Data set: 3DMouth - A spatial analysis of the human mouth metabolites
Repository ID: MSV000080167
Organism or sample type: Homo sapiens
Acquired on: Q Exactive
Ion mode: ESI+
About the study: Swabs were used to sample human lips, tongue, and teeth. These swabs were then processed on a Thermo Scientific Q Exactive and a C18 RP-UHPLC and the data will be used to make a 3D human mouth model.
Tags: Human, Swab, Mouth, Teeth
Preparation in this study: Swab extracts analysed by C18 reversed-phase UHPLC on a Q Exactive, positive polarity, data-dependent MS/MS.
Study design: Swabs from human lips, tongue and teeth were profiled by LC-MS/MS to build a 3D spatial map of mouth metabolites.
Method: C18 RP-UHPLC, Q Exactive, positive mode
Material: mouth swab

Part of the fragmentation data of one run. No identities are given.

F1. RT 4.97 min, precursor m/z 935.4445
155.0701	17
156.0757	7
933.4422	5
935.4446	999

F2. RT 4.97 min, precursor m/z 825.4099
83.0496	71
89.0601	100
101.0600	28
109.0650	25
111.0442	174
113.0598	21
127.0754	47
129.0546	47
133.0858	41
137.0596	48
155.0700	999
156.0733	88
173.0807	351
174.0839	30
181.0855	22
199.0963	42
217.1067	268
218.1101	30
261.1328	79
389.1798	62
433.2062	56
605.2794	20

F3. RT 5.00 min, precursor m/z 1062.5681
83.0496	66
87.0445	32
89.0602	202
109.0650	45
111.0443	173
127.0754	46
129.0547	45
133.0859	95
137.0596	85
155.0701	999
156.0734	87
173.0807	349
174.0840	30
181.0857	52
199.0963	73
217.1068	261
218.1102	27
261.1328	111
305.1593	28
389.1801	56
433.2063	62
477.2322	30

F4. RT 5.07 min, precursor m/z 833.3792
83.0496	98
101.0600	64
111.0442	464
123.0805	38
127.0753	46
129.0546	173
147.0650	50
155.0700	999
156.0734	87
173.0806	415
174.0839	32
175.0747	46
185.0804	30
199.0961	37
217.1066	356
218.1100	40
229.1066	125
261.1327	31
389.1797	76
433.2066	109
649.3050	34
833.3767	342

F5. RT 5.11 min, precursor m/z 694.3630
83.0497	68
83.0861	35
89.0601	33
103.0756	40
111.0443	195
127.0754	48
129.0547	60
155.0701	999
156.0735	120
173.0807	311
174.0866	39
199.0961	55
217.1067	321
218.1103	40
261.1328	42
389.1803	45
401.1796	71
402.1843	32
433.2063	64
649.3055	278
650.3090	62
694.3633	64

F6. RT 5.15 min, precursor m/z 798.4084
83.0497	53
89.0601	46
111.0443	149
127.0754	38
129.0546	34
137.0614	56
155.0701	999
156.0734	90
173.0807	308
181.0859	27
199.0962	36
217.1068	263
218.1101	33
261.1329	120
389.1797	63
433.2063	131
434.2086	36
477.2323	46
649.3062	76
650.3105	39
693.3328	116
694.3361	47

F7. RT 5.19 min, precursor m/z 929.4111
83.0496	62
107.0705	39
111.0442	185
127.0754	39
129.0546	39
155.0701	999
156.0734	81
173.0807	301
199.0964	37
217.1068	362
218.1102	40
219.0761	430
220.0793	46
261.1328	76
263.1024	44
281.1127	57
325.1387	34
389.1799	59
433.2063	145
434.2097	36
435.1737	39
649.3057	53

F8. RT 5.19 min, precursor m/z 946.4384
83.0496	55
107.0705	42
111.0442	176
127.0753	41
129.0546	44
155.0700	999
156.0733	80
173.0807	303
217.1067	410
218.1100	44
219.0761	479
220.0793	57
261.1328	89
263.1022	46
281.1126	74
325.1389	42
389.1799	63
433.2062	189
434.2095	46
435.1736	55
649.3055	79
929.4106	44

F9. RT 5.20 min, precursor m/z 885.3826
83.0496	68
89.0601	47
111.0443	176
127.0754	45
129.0546	52
155.0701	999
156.0733	80
173.0807	355
199.0962	44
217.1068	354
218.1102	38
219.0761	376
220.0793	45
237.0862	29
261.1328	89
263.1023	44
281.1127	43
325.1386	33
389.1801	104
433.2063	105
435.1740	34
605.2794	38

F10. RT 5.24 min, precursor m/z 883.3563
83.0505	17
89.0610	8
103.0761	8
111.0443	56
129.0558	8
149.0727	20
155.0701	300
173.0807	111
199.0985	8
217.1066	103
219.0759	91
261.1325	30
325.1413	10
389.1811	45
433.2143	39
435.1824	9
558.7246	8
605.2926	23
709.3245	16
717.2969	13
735.3113	18
883.3566	999

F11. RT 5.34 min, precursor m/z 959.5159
83.0497	74
89.0601	81
101.0601	84
111.0442	244
123.0805	282
129.0546	117
149.0709	175
155.0701	999
156.0756	92
173.0807	674
174.0865	63
217.1068	324
218.1137	46
227.1275	78
261.1325	58
271.1437	156
327.2063	147
345.1537	57
389.1801	100
433.2064	54
633.3110	323
634.3136	121

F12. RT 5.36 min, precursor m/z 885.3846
83.0496	68
89.0601	27
111.0442	174
127.0753	45
129.0546	51
155.0700	999
156.0733	85
173.0806	347
199.0963	37
217.1067	350
218.1100	39
219.0760	434
220.0794	50
237.0865	34
261.1327	92
263.1021	45
281.1126	56
325.1387	61
389.1798	112
433.2063	96
435.1746	52
605.2794	47

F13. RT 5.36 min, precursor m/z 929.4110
83.0496	61
89.0601	34
107.0705	49
111.0442	192
127.0753	42
155.0700	999
156.0734	92
173.0807	295
199.0962	38
217.1067	376
218.1101	41
219.0761	460
220.0794	56
261.1328	85
263.1021	45
281.1127	70
325.1387	67
389.1800	63
433.2061	177
434.2097	42
435.1739	54
649.3051	72

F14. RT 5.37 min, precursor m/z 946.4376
83.0496	46
107.0705	50
111.0442	173
129.0546	35
155.0701	999
156.0734	87
173.0807	300
199.0962	40
217.1068	398
218.1101	41
219.0761	480
220.0794	56
261.1328	94
263.1023	41
281.1127	84
325.1388	67
389.1801	63
433.2063	192
434.2094	46
435.1742	53
484.1823	40
649.3057	74

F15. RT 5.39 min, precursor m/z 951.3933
155.0722	10
219.0795	6
759.3518	5
777.3705	6
907.4037	21
908.4210	7
951.3930	999

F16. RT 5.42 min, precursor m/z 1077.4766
83.0496	69
111.0442	225
129.0546	57
149.0708	292
155.0701	999
156.0733	79
173.0807	268
175.0501	65
175.0867	75
193.0969	251
213.1018	90
217.1068	340
219.0761	347
231.1124	64
241.0964	61
259.1072	310
261.1331	65
303.1333	57
323.1133	61
365.1700	163
389.1798	44
433.2061	108

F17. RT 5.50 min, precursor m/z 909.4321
83.0496	67
111.0442	170
127.0753	42
129.0546	30
137.0596	24
155.0700	999
156.0733	84
173.0806	245
199.0963	28
217.1067	220
218.1099	22
261.1328	55
389.1798	47
433.2065	55
865.4052	22
909.4302	31

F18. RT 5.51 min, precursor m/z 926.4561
83.0496	61
111.0442	144
127.0753	39
129.0546	37
137.0597	20
155.0700	999
156.0733	92
173.0806	250
174.0839	24
199.0962	30
217.1067	223
218.1101	26
261.1328	51
389.1799	47
433.2062	53
865.4042	27
909.4315	65
910.4332	40

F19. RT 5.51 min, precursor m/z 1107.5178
79.9186	5
111.0451	12
114.1480	6
125.0478	6
129.0562	7
155.0701	62
173.0828	26
200.2399	73
217.1094	26
242.2843	66
243.2917	7
820.3376	9
1107.5173	999

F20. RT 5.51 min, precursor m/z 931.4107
111.0443	25
129.0562	9
155.0699	110
156.0757	25
173.0807	32
174.0865	10
199.0985	5
217.1101	32
219.0761	28
220.0812	8
261.1362	7
433.2152	12
931.4128	999

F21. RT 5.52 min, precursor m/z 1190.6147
83.0496	67
89.0602	80
101.0600	27
109.0650	22
111.0442	170
123.0805	66
127.0753	46
129.0546	43
133.0857	33
137.0614	45
149.0708	33
155.0701	999
156.0734	65
173.0807	309
181.0858	31
199.0963	48
217.1067	225
261.1328	66
271.1436	37
389.1802	58
433.2064	55
865.4032	52

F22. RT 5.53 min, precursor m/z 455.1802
83.0496	113
89.0600	28
100.0522	53
101.0599	55
111.0442	295
127.0754	53
129.0546	102
155.0700	999
156.0733	111
173.0806	392
174.0836	38
199.0963	39
208.1015	290
217.1066	292
218.1102	38
255.0726	44
261.1023	33
261.1329	88
277.0565	26
316.1510	110
389.1802	44
433.2062	38

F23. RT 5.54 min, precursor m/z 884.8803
83.0496	80
111.0442	169
112.0476	38
127.0753	50
155.0701	999
156.0734	301
157.0751	82
163.0276	32
173.0807	181
174.0840	64
217.1067	162
218.1102	70
219.1120	33
251.0798	95
273.0640	70
361.1162	46
430.1664	48
452.1796	550
452.6813	300
453.1821	111
867.4108	135
868.4141	55

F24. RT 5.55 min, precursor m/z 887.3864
155.0722	11
887.3869	999

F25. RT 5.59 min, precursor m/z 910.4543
83.0497	60
111.0442	164
112.0477	24
113.0613	23
127.0753	39
129.0563	49
137.0615	20
155.0701	999
156.0757	129
173.0807	243
174.0843	31
199.0962	51
217.1067	212
218.1138	29
261.1326	44
345.1595	21
389.1798	54
433.2061	89
434.2183	22
865.4075	51

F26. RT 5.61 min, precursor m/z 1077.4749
83.0496	66
107.0704	54
111.0442	220
129.0545	56
149.0708	307
155.0700	999
156.0733	80
173.0807	274
175.0502	53
175.0865	77
193.0969	238
213.1017	70
217.1067	306
219.0760	338
231.1123	65
241.0966	74
259.1072	343
261.1331	65
303.1333	73
323.1127	59
365.1699	196
433.2059	98

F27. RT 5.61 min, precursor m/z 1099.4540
83.0502	45
101.0610	12
111.0456	100
113.0604	13
127.0766	17
155.0701	575
173.0807	172
217.1103	175
219.0798	233
235.0754	13
261.1360	27
263.1042	19
281.1162	13
325.1418	12
345.1984	15
389.1870	54
431.1427	16
433.2139	61
495.1763	16
1085.6166	15
1099.4569	999

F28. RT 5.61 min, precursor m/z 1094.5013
83.0497	62
111.0442	231
129.0546	57
149.0709	297
155.0701	999
156.0735	70
173.0807	258
175.0503	60
175.0867	81
193.0970	256
213.1018	69
217.1066	338
219.0760	360
231.1122	70
241.0965	68
259.1073	362
261.1329	64
303.1335	84
365.1702	210
433.2061	99
581.2698	53
1077.4789	51

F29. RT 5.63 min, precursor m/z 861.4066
83.0500	9
89.0608	11
103.0766	28
111.0441	38
127.0763	7
149.0729	24
155.0699	138
156.0751	10
173.0807	35
193.0995	25
217.1067	40
219.0797	38
251.0830	6
259.1100	18
260.1142	6
365.1743	11
430.1697	6
433.2124	9
452.1795	40
663.9645	7
773.3645	6
861.4075	999

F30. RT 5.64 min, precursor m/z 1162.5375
83.0496	58
89.0602	25
111.0442	177
127.0755	43
129.0547	46
155.0701	999
156.0735	80
173.0807	279
199.0966	35
217.1068	326
218.1103	32
219.0761	377
220.0796	41
261.1328	65
263.1024	41
281.1127	41
325.1388	30
389.1803	51
433.2063	127
434.2102	32
435.1732	39
649.3050	59
